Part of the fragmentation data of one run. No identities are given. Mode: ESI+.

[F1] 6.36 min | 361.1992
tall (20-100%): [281.246	282.247]
medium (5-20%): [90.976	92.053	95.083	161.130	183.007	226.206	233.073	241.884	276.042	280.284	282.316	283.262	283.274	284.152	285.707	295.187	299.267	301.136	307.199	314.201	315.660	321.186	321.241	325.218	330.165	331.167	336.210	341.253	341.297	344.234	351.226	355.206	359.212	359.249]

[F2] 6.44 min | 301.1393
tall (20-100%): [301.140]
medium (5-20%): [76.040	85.100	95.083	97.103	111.117	121.038	127.145	135.116	137.134	171.133	207.211	247.093	247.241	253.079	257.145	263.713	265.247	275.143	279.152	283.257	285.226	285.245]
short (0-5%): [163.155	179.899	181.160	229.104	240.009	258.254]

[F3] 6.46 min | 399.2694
tall (20-100%): [399.270]
medium (5-20%): [95.084	282.274	283.263	309.279	310.279	310.305]
short (0-5%): [93.068	107.068	129.057	141.016	143.085	151.112	203.135	207.094	213.140	223.190	227.099	249.823	251.165	258.244	296.295	297.180	298.276	299.163	311.308	315.154	315.193	321.250	336.328	341.371	379.206	380.742	382.313	397.220	397.275]

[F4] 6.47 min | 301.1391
tall (20-100%): [301.142]
medium (5-20%): [95.088	111.110	111.888	113.138	130.091	149.140	154.124	157.083	167.140	171.141	177.028	182.149	198.927	207.068	247.247	248.256	255.212	265.241	266.250	280.944	282.293	283.223	283.266	299.125	299.263	299.342]
short (0-5%): [247.275]

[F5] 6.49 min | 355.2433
tall (20-100%): [353.351	355.245]
medium (5-20%): [99.097	105.038	133.100	138.066	177.097	211.085	211.181	212.200	229.161	233.073	240.244	267.238	270.132	275.245	282.236	293.279	296.279	299.153	309.194	310.308	313.158	315.190	321.225	323.193	324.326	328.676	332.305	338.219	339.267	339.740	351.110	353.194	353.280	353.397]

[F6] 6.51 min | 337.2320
tall (20-100%): [337.237]
medium (5-20%): [105.071	129.067	149.142	177.163	226.215	229.179	234.123	236.137	248.980	279.165	307.241	319.231	335.185	335.294]
short (0-5%): [137.867	279.049	292.274	295.201	335.236]

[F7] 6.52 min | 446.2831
tall (20-100%): [446.285]
medium (5-20%): [86.105	87.044	121.064	126.053	132.101	165.134	195.108	217.104	218.099	244.149	283.267	295.197	309.331	325.273	326.274	337.236	340.360	361.266	364.143	365.261	369.296	387.208	392.367	400.283	401.148	423.224	424.223	425.232	443.284	443.339	443.775	444.302	444.374]

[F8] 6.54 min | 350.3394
tall (20-100%): [350.342]
medium (5-20%): [95.084	109.102	111.115	115.081	137.132	139.076	151.142	162.137	163.152	168.134	189.158	223.208	227.144	235.193	235.241	251.111	252.228	254.252	268.270	284.722	303.291	305.242	309.156]
short (0-5%): [97.106	121.064	131.085	221.241	245.217	247.237	261.224	265.098	283.166	321.319	347.216	348.293]

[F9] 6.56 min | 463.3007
tall (20-100%): [463.303]
medium (5-20%): [271.194	341.231	359.245	421.194	422.193	439.199	460.781]
short (0-5%): [89.061	95.081	113.061	133.063	166.084	177.118	187.149	215.094	232.147	235.147	251.167	253.183	269.183	272.207	279.148	297.212	315.218	325.270	339.234	360.245	391.201	394.740	401.291	422.335	428.270	431.282	444.206	460.268]

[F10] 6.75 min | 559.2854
tall (20-100%): [89.098	133.145	177.189	213.150	283.301	374.396	427.395	439.539	479.541	516.507]
medium (5-20%): [169.090	227.232	232.231	239.190	284.315	285.298	301.234	303.321	347.396	347.868	352.292	381.455	391.463	411.373	480.550	515.490	520.076	526.054	527.584	535.216	557.076	557.085	557.590]

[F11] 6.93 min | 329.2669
tall (20-100%): [75.043	93.066	95.085	99.084	99.111	111.116	115.074	115.117	117.000	118.089	121.102	122.104	129.017	135.117	138.138	149.136	153.174	163.155	177.163	177.185	181.162	219.214	220.212	221.221	237.222	238.222	255.234	282.275	283.284	289.158	311.261	312.229	312.261	313.242	327.391	329.264]

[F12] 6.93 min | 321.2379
tall (20-100%): [137.127	151.101	275.242	277.084	305.228	305.253	321.241]
medium (5-20%): [85.103	89.062	200.150	251.865	261.176	281.201	297.170	309.096	310.108	316.222	319.216	319.288]

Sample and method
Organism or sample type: Homo sapiens
Mass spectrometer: maXis
Study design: Molecular traces left on hands and phones were sampled from volunteers, repeated 4 months after a first collection. The study asks how stable personal skin and lifestyle chemistry is on hands and phones over time.
Extract: ethanol-water (1:1)
Material: hand skin swab
Time: 4 months after first collection (Time2)
Method: maXis Impact, ESI positive
Title: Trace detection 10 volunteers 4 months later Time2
